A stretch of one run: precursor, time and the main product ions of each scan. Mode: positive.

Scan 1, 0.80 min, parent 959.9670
197.0909:120
648.8494:134
695.8335:120
719.0796:147
790.0396:177
811.6238:244
818.8245:129
838.7119:35
944.0071:94
957.9960:143
959.9614:1000

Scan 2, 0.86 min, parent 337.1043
87.0437:159
90.0600:140
205.0975:128
278.2142:108
282.9594:88
311.0633:128
317.2281:56
319.1321:125
319.2862:61
320.1207:164
334.8192:32
335.1118:270
337.1049:1000

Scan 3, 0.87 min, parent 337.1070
83.0189:145
108.0745:156
138.0678:119
193.0968:121
203.0307:138
203.1320:146
229.1090:130
250.9339:166
251.0171:150
319.9805:56
334.2709:69
335.2206:148
337.1059:1000

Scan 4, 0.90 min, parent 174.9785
146.0276:217
156.9754:242
157.9801:36
158.0041:111
158.0267:162
159.0762:460
167.0536:160
174.9797:1000

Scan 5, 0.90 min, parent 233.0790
117.0595:117
154.1238:117
157.0823:110
195.0108:166
204.0390:35
207.0623:47
211.0126:51
214.9283:123
217.0428:101
233.0805:1000

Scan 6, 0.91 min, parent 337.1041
130.0350:87
176.1365:78
207.0332:53
207.0570:61
216.0739:87
240.1489:38
254.1571:84
259.1092:67
271.0563:45
276.9287:55
309.1101:44
310.2346:78
329.2019:104
335.2010:109
335.2521:56
337.1054:1000

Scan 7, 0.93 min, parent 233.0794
173.0793:114
198.1573:63
199.1041:28
206.9728:104
211.1243:99
233.0787:1000

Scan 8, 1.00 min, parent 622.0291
189.0230:32
229.9202:112
245.9333:108
247.0570:62
247.9407:38
248.9847:52
257.9340:79
267.9372:32
282.8723:116
287.9561:41
329.9583:31
332.9357:146
348.9375:83
350.8883:22
351.9642:59
366.8633:33
380.9243:61
406.9910:53
419.0081:161
454.8932:73
455.9564:37
455.9858:54
456.8918:26
475.9942:209
507.1941:54
524.1819:12
528.9510:55
531.9484:86
540.0038:66
562.0571:67
622.0259:1000

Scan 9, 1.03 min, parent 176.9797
120.0798:302
133.9796:357
174.9750:306
176.9814:1000

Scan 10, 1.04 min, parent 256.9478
85.1002:226
125.0576:211
130.0473:150
130.9432:118
145.0644:218
148.9653:268
153.0879:168
217.0699:183
220.9162:43
238.9410:236
239.1411:178
256.9462:1000

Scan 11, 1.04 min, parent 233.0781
174.9957:107
181.0918:78
183.9100:176
205.0555:118
213.9798:146
216.9383:135
233.0783:1000

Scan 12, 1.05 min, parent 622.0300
214.9891:119
247.9264:102
254.9186:114
267.9362:134
271.9236:67
290.9303:100
291.8658:92
291.9320:137
310.9311:97
329.9647:125
366.1361:109
372.8653:30
373.8197:156
384.9164:133
391.8613:56
411.9810:95
413.9736:117
414.8042:80
420.8475:116
455.9734:91
456.8597:98
464.8977:117
478.9859:166
497.4086:119
514.0106:108
526.7908:97
558.0102:73
569.3145:66
596.0934:123
622.0315:1000

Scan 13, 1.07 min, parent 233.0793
101.0597:318
172.0336:52
179.0092:279
191.0032:242
213.9202:70
231.1140:139
233.0793:1000

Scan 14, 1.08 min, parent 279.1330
101.0757:246
114.0508:272
116.0695:1000
119.0491:266
136.0757:442
137.0828:359
175.0920:209
213.9367:169
220.9284:259
233.0624:335
236.9474:296
243.0099:458
244.0729:329
249.9391:266
256.9454:402
261.9401:53
264.0998:236

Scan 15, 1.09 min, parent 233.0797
87.1005:172
127.0331:96
128.9883:105
184.9386:156
185.0513:80
197.1133:106
208.9439:30
233.0796:1000

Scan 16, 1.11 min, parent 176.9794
106.9921:325
125.0029:469
133.9827:486
153.0461:354
158.9676:588
159.0991:325
159.9701:1000
174.9695:424
176.9763:765

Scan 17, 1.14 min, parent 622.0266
227.9906:44
243.9359:40
268.9844:61
292.9411:14
309.9396:30
310.0103:58
310.9230:24
311.9815:61
312.0031:45
326.9962:65
335.0963:55
373.9646:80
393.9722:146
410.8997:32
413.9872:50
414.9579:46
428.4548:18
430.9890:44
438.3483:44
448.8541:36
464.8717:39
509.7794:53
534.7953:83
537.9926:53
540.0068:181
540.0766:82
542.9244:61
558.0142:22
558.0453:39
578.4689:62
589.4620:9
622.0286:1000

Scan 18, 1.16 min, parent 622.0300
186.9636:45
207.0517:42
212.9152:90
227.9312:48
229.9241:81
241.9513:65
250.9204:70
267.9578:87
269.9381:82
289.9390:49
293.9990:53
309.9634:31
331.9494:105
351.9490:31
364.9453:107
398.9646:28
410.8472:55
414.9806:49
416.9622:70
439.0022:53
475.9850:46
476.9988:86
478.0029:63
478.9563:44
487.9736:62
511.7116:57
533.9020:60
540.0009:41
547.5221:55
558.0228:65
573.7677:85
622.0328:1000

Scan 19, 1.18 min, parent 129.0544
115.0059:1000

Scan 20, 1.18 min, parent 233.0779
86.0952:97
174.9298:99
192.9610:120
199.1046:22
213.9155:108
233.0782:1000

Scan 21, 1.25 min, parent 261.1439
132.0972:296
132.1164:1000
164.9895:274
199.0635:516
208.2189:430
224.0432:554
242.8630:124
243.2353:344
245.0661:274
245.0905:355
257.9807:102

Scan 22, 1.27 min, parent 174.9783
97.9861:199
121.0339:210
125.0010:163
146.0311:181
151.9396:213
157.9689:152
174.9806:1000

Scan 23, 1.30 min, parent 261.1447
132.1006:1000
132.1255:43
144.0840:305
170.0567:177
170.1172:334
171.1166:138
190.9626:236
197.1344:259
199.0631:387
212.9349:282
217.0763:574
220.0840:239
243.2093:331
245.0872:498
245.1468:272

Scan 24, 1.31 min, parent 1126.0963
146.0659:96
188.0687:623
188.0983:23
189.0706:75
205.0975:1000
205.1299:118
206.1030:132
207.0969:89
237.0731:68
298.8600:16
321.3168:94
562.5671:105
565.9554:36
677.9695:58
789.9835:33
852.6558:30
888.8196:90
922.0055:298
922.4695:15
923.0255:64
948.2534:41
962.0685:63
978.6183:27
998.1875:78
1122.3444:46

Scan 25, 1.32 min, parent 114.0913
113.0638:86
114.0917:1000
114.1225:188

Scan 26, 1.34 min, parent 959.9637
352.9111:83
369.8494:91
384.1726:103
484.0012:60
504.7718:108
555.9860:83
559.9611:32
615.3275:188
633.6713:133
719.8821:107
858.0196:65
871.1761:170
946.6085:80
957.9683:65
959.9645:1000

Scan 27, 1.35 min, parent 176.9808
88.9645:543
101.0567:597
125.0035:922
131.9724:504
144.0171:1000

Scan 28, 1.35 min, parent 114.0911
114.0914:1000
114.1133:104
114.1388:72

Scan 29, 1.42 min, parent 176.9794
106.9400:48
106.9867:157
113.9619:255
134.9439:174
140.9689:172
141.0897:142
149.9841:157
150.0127:163
159.0728:105
159.9569:107
170.9623:166
174.9756:246
176.9816:1000

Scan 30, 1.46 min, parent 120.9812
84.9581:926
100.0283:202
102.0084:335
102.9703:1000
120.9837:378

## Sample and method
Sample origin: Homo sapiens
MS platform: maXis
Preparation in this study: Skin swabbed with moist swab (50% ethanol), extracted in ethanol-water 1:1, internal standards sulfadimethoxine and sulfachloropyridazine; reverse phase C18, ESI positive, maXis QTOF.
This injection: method: C18 reverse phase, ESI positive, maXis; material: facial skin swab; extract: ethanol-water 1:1; clinical group: healthy
Study: Shiseido skin samples
